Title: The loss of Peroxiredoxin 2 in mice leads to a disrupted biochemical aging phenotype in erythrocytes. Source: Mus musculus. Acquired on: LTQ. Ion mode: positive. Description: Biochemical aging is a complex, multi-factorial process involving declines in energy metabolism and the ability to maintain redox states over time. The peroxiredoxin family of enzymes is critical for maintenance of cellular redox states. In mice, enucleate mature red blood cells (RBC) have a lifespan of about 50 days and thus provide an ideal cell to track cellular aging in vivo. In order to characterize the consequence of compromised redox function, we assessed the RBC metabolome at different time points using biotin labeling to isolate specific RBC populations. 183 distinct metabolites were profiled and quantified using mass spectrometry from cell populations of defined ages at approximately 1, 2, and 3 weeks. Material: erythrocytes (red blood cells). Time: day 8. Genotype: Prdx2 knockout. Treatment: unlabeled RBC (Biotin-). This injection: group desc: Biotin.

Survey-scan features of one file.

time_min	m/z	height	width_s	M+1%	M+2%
4.81	709.6	2.4e5	2	-	-
4.81	646.1	1.8e5	2	-	-
4.81	591.6	1.2e5	2	30	-
4.81	870.2	1.2e5	2	-	-
4.81	583.5	1.0e5	2	28	-
4.81	871.5	9.8e4	2	85	-
4.81	882.5	9.0e4	2	68	-
4.81	589.5	8.3e4	1	-	-
4.81	689.4	8.2e4	2	-	-
4.81	698.3	8.1e4	2	-	-
4.82	600.9	4.5e5	2	42	-
4.82	593.6	4.3e5	2	-	-
4.82	717.5	3.5e5	2	-	-
4.82	708.7	2.8e5	2	-	-
4.82	734.9	1.6e5	3	-	-
4.82	892.3	9.9e4	3	-	-
4.82	713.9	9.3e4	2	-	-
4.82	590.8	8.3e4	2	-	-
4.82	448.1	8.3e4	2	31	-
4.82	720.1	7.9e4	2	-	-
4.82	715.9	7.5e4	2	-	-
4.82	724.1	6.8e4	2	-	-
4.83	615.6	5.5e5	2	-	-
4.83	608.3	4.8e5	2	59	-
4.83	726.3	3.8e5	2	67	-
4.83	736.1	2.2e5	2	-	-
4.83	602.6	2.1e5	2	-	-
4.83	737.0	1.8e5	2	-	-
4.83	903.3	1.4e5	2	67	-
4.83	605.5	1.3e5	2	36	-
4.83	731.4	1.2e5	1	-	-
4.83	598.3	8.9e4	2	-	-
4.83	613.7	7.8e4	2	-	-
4.83	725.1	6.4e4	2	-	-
4.83	631.2	4.3e5	2	-	-
4.83	623.8	3.6e5	2	47	21
4.83	743.9	3.5e5	1	-	-
4.83	623.0	3.4e5	2	-	-
4.83	753.6	2.5e5	2	-	-
4.83	752.7	2.4e5	2	-	-
